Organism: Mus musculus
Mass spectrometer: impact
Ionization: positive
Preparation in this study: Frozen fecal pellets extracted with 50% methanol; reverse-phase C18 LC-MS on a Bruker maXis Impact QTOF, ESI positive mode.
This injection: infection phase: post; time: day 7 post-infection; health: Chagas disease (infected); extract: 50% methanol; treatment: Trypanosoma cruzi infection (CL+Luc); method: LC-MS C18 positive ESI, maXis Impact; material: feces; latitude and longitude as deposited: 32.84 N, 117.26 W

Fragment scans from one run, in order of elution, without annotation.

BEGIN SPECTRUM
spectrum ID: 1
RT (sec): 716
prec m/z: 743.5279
409.269 : 764
438.289 : 859
447.294 : 645
467.310 : 915
496.330 : 682
505.336 : 651
525.352 : 686
679.461 : 695
737.502 : 754
740.505 : 1000
END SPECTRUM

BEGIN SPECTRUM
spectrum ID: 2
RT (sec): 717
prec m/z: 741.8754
389.252 : 562
409.268 : 718
438.289 : 790
447.293 : 760
467.310 : 1000
496.331 : 869
525.352 : 681
554.371 : 542
621.417 : 566
737.501 : 747
END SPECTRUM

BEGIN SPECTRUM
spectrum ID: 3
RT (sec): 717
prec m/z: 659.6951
226.951 : 57
482.816 : 47
504.332 : 62
644.932 : 48
645.183 : 46
656.192 : 333
656.436 : 320
656.693 : 177
656.942 : 83
659.693 : 1000
END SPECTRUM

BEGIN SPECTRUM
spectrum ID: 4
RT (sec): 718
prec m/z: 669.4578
175.137 : 292
226.955 : 462
665.957 : 541
666.209 : 690
666.457 : 924
666.704 : 437
666.949 : 717
667.193 : 838
667.447 : 1000
667.697 : 620
END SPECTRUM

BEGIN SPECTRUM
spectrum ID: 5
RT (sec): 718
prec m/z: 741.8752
380.248 : 622
409.267 : 739
438.289 : 914
447.294 : 838
467.310 : 1000
496.330 : 888
525.350 : 711
554.372 : 576
679.460 : 657
737.500 : 826
END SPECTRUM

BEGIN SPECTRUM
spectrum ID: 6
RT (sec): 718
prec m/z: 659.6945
424.276 : 56
439.278 : 55
475.306 : 44
482.306 : 50
655.933 : 41
656.191 : 224
656.435 : 174
656.689 : 152
656.940 : 80
659.693 : 1000
END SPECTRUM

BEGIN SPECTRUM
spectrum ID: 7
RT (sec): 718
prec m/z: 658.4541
117.095 : 112
438.289 : 100
482.317 : 113
504.329 : 109
525.348 : 113
655.937 : 563
656.190 : 1000
656.440 : 614
656.691 : 340
656.938 : 263
END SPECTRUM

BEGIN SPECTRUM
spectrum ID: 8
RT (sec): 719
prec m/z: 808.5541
117.095 : 43
446.286 : 44
475.309 : 43
504.325 : 40
737.496 : 41
745.178 : 42
759.524 : 45
759.855 : 83
760.196 : 61
808.551 : 1000
END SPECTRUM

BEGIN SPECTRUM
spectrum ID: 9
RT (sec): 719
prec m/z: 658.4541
439.284 : 153
446.283 : 141
453.296 : 167
533.345 : 134
555.358 : 142
655.936 : 556
656.187 : 1000
656.438 : 824
656.686 : 350
656.942 : 208
END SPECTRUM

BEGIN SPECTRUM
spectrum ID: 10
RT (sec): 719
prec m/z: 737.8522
117.095 : 906
175.136 : 788
409.269 : 855
438.289 : 945
447.291 : 765
467.310 : 1000
496.330 : 687
505.335 : 767
563.376 : 646
679.460 : 745
END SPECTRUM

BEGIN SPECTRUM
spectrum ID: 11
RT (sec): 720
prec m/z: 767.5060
226.955 : 77
744.844 : 913
745.178 : 1000
745.513 : 702
745.845 : 420
746.184 : 180
763.842 : 141
764.182 : 192
764.524 : 130
764.853 : 91
END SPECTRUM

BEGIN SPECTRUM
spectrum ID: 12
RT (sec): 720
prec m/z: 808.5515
117.094 : 43
157.125 : 41
417.267 : 40
447.289 : 44
475.308 : 52
745.180 : 41
759.519 : 47
759.852 : 58
760.189 : 41
808.552 : 1000
END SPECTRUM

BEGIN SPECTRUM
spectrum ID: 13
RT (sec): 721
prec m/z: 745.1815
409.269 : 62
438.289 : 87
447.294 : 67
467.311 : 85
496.332 : 75
525.351 : 58
554.373 : 50
679.460 : 56
737.503 : 64
745.181 : 1000
END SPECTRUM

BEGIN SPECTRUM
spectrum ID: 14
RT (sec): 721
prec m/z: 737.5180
117.095 : 762
175.136 : 787
409.272 : 773
438.290 : 1000
447.293 : 975
467.312 : 806
496.330 : 794
505.335 : 830
563.378 : 828
621.419 : 763
END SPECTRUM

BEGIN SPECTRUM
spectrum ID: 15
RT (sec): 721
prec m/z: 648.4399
554.375 : 69
634.430 : 90
644.931 : 377
645.186 : 490
645.432 : 588
645.687 : 319
645.938 : 213
646.422 : 86
646.931 : 69
648.439 : 1000
END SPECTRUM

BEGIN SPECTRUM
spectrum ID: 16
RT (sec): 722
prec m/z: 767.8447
226.955 : 57
744.847 : 917
745.181 : 1000
745.516 : 704
745.851 : 347
746.186 : 153
764.185 : 163
764.522 : 162
764.863 : 121
765.190 : 62
END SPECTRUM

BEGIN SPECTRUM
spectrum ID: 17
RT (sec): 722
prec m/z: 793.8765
117.095 : 61
409.269 : 66
438.291 : 55
453.296 : 72
482.315 : 53
540.358 : 55
744.845 : 131
745.180 : 144
745.510 : 85
793.880 : 1000
END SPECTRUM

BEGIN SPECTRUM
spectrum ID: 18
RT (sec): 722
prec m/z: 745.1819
409.270 : 65
438.290 : 82
447.295 : 61
467.311 : 91
496.332 : 84
525.353 : 67
621.420 : 52
679.462 : 64
737.502 : 69
745.182 : 1000
END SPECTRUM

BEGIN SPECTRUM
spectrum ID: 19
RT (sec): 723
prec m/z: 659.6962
460.304 : 38
489.322 : 42
496.333 : 49
504.331 : 42
525.355 : 49
554.374 : 42
656.187 : 82
656.437 : 73
656.696 : 61
659.695 : 1000
END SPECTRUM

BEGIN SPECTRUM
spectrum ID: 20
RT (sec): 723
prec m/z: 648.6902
424.275 : 56
431.290 : 53
482.321 : 61
547.364 : 53
645.188 : 247
645.437 : 198
645.688 : 151
645.934 : 73
646.430 : 62
648.690 : 1000
END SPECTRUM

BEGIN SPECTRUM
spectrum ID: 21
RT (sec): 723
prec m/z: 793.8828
175.136 : 47
409.271 : 47
424.278 : 59
467.312 : 49
482.316 : 55
511.339 : 54
744.843 : 100
745.182 : 124
745.512 : 84
793.881 : 1000
END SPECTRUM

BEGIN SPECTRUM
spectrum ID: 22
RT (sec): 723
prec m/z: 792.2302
117.094 : 536
175.137 : 467
453.296 : 448
482.317 : 507
744.848 : 863
745.179 : 1000
745.516 : 636
788.876 : 528
789.205 : 600
789.543 : 467
END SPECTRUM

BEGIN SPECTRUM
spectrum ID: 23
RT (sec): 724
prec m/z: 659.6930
117.094 : 44
402.263 : 39
409.270 : 55
467.309 : 43
496.328 : 53
525.349 : 40
554.374 : 37
656.190 : 45
656.442 : 57
659.694 : 1000
END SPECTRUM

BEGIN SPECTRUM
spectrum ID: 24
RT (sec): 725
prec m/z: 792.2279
117.095 : 817
409.271 : 529
447.294 : 531
482.315 : 569
511.336 : 557
540.361 : 574
744.847 : 761
745.182 : 1000
789.204 : 527
789.537 : 547
END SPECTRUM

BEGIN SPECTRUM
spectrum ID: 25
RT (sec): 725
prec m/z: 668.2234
226.954 : 762
409.267 : 660
438.290 : 637
467.312 : 849
467.810 : 644
496.330 : 731
554.371 : 767
665.957 : 697
666.207 : 1000
666.450 : 672
END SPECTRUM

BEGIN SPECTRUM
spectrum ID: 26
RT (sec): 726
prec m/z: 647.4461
117.095 : 204
175.134 : 214
424.274 : 216
438.289 : 233
467.311 : 246
554.375 : 203
644.931 : 576
645.181 : 1000
645.432 : 750
645.682 : 309
END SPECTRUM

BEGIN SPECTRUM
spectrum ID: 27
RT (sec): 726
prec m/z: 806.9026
99.085 : 542
117.095 : 1000
157.124 : 495
175.135 : 678
409.266 : 452
446.285 : 555
504.327 : 512
533.351 : 646
591.393 : 503
795.542 : 565
END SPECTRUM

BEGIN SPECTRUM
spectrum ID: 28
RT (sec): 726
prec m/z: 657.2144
117.094 : 796
175.136 : 859
409.274 : 885
438.291 : 787
447.293 : 706
467.306 : 766
496.335 : 773
525.349 : 1000
554.373 : 723
570.370 : 740
END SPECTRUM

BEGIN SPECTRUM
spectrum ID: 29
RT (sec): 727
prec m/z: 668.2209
226.954 : 707
409.268 : 657
438.286 : 808
447.292 : 777
496.330 : 917
525.352 : 793
554.374 : 684
648.438 : 704
648.687 : 630
666.207 : 1000
END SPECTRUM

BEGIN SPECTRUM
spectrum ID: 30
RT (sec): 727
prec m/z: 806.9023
99.084 : 891
115.080 : 537
117.095 : 1000
175.136 : 503
417.268 : 620
438.291 : 667
467.308 : 512
475.309 : 614
591.387 : 530
795.543 : 616
END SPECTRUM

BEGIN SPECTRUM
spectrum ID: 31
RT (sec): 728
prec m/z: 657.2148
117.095 : 681
380.252 : 771
409.269 : 708
447.294 : 736
467.312 : 1000
489.321 : 678
496.328 : 797
525.355 : 781
554.370 : 834
583.402 : 650
END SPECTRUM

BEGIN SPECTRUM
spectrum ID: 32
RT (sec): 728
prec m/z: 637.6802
226.957 : 119
438.293 : 92
467.314 : 112
496.329 : 98
554.379 : 94
634.178 : 257
634.428 : 295
634.671 : 207
634.928 : 114
637.683 : 1000
END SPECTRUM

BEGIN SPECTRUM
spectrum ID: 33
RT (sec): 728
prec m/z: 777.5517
117.094 : 370
438.286 : 280
518.341 : 290
737.499 : 217
759.523 : 226
759.857 : 216
774.197 : 781
774.531 : 1000
774.865 : 760
775.201 : 343
END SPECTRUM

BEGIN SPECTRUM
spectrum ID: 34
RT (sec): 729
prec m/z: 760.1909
117.095 : 148
380.247 : 108
409.272 : 125
438.290 : 142
447.294 : 129
460.304 : 109
467.310 : 138
496.332 : 122
679.462 : 107
760.192 : 1000
END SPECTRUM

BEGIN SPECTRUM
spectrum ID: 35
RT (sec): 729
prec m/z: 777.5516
117.095 : 452
175.137 : 351
431.280 : 435
447.295 : 360
460.301 : 320
467.312 : 317
774.195 : 1000
774.532 : 879
774.865 : 741
775.200 : 436
END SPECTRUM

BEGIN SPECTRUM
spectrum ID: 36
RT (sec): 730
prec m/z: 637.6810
175.134 : 62
409.267 : 85
438.285 : 113
467.312 : 100
555.373 : 61
583.387 : 68
634.177 : 158
634.425 : 156
634.682 : 113
637.682 : 1000
END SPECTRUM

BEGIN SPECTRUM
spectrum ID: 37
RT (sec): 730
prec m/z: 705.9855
117.095 : 552
133.089 : 286
175.136 : 469
409.273 : 299
533.353 : 326
703.466 : 879
703.727 : 1000
703.975 : 748
704.221 : 627
704.473 : 559
END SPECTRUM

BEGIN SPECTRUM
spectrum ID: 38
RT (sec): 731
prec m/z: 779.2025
117.096 : 71
175.136 : 51
438.288 : 60
460.302 : 65
467.312 : 61
489.325 : 63
496.331 : 73
759.525 : 57
759.859 : 58
779.203 : 1000
END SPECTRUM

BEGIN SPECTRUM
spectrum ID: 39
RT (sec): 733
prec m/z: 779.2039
117.095 : 69
460.303 : 65
467.312 : 65
489.324 : 74
496.333 : 73
759.523 : 59
759.854 : 78
760.192 : 61
776.776 : 59
779.204 : 1000
END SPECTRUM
